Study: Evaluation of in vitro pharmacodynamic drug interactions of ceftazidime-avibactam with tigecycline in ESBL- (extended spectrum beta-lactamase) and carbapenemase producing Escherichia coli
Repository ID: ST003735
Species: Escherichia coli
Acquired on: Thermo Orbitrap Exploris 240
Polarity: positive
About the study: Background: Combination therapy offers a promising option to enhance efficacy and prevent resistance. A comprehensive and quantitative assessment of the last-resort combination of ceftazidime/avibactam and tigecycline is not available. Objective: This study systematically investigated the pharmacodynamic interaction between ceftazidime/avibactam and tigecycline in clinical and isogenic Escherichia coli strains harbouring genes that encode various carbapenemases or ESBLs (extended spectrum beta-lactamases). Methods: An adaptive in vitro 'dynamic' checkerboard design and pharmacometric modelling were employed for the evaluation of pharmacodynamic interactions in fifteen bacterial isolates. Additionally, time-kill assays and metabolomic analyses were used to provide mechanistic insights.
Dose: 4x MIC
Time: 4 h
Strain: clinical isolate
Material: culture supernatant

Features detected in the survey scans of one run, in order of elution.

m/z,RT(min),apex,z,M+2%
296.1967,1.69,1.5e6,-,-
337.1755,1.69,1.5e6,-,-
347.1960,1.69,1.4e6,-,-
157.0969,1.69,1.4e6,-,-
233.0953,1.69,1.3e6,-,-
343.1991,1.69,1.3e6,-,-
379.1861,1.69,1.3e6,-,-
380.1577,1.69,1.3e6,-,-
404.2177,1.69,1.2e6,-,-
313.1755,1.69,1.2e6,-,-
329.1704,1.69,1.2e6,-,-
556.3333,1.69,1.2e6,-,-
273.1269,1.69,1.2e6,-,-
372.1914,1.69,1.1e6,-,-
331.1861,1.69,1.1e6,-,-
322.1761,1.69,1.1e6,-,-
323.1599,1.69,1.1e6,-,-
399.2232,1.69,1.1e6,-,-
325.1757,1.69,9.9e5,-,-
406.2332,1.69,9.3e5,-,-
158.0810,1.69,8.9e5,-,-
84.0430,1.69,8.9e5,-,-
254.1498,1.69,8.6e5,-,-
378.2013,1.69,8.5e5,-,-
299.1598,1.69,8.4e5,-,-
568.2971,1.69,8.4e5,-,-
397.2440,1.69,8.3e5,-,-
249.1229,1.69,8.0e5,-,-
285.1443,1.69,7.8e5,-,-
323.1962,1.69,7.6e5,-,-
115.0864,1.69,7.6e5,-,-
450.2231,1.69,7.5e5,-,-
464.2381,1.69,7.5e5,-,-
436.2435,1.69,7.5e5,-,-
308.1601,1.69,7.2e5,-,-
365.2070,1.69,7.2e5,-,-
367.1854,1.69,7.1e5,-,-
310.1760,1.69,6.7e5,-,-
129.1021,1.69,6.5e5,-,-
240.1341,1.69,6.0e5,-,-
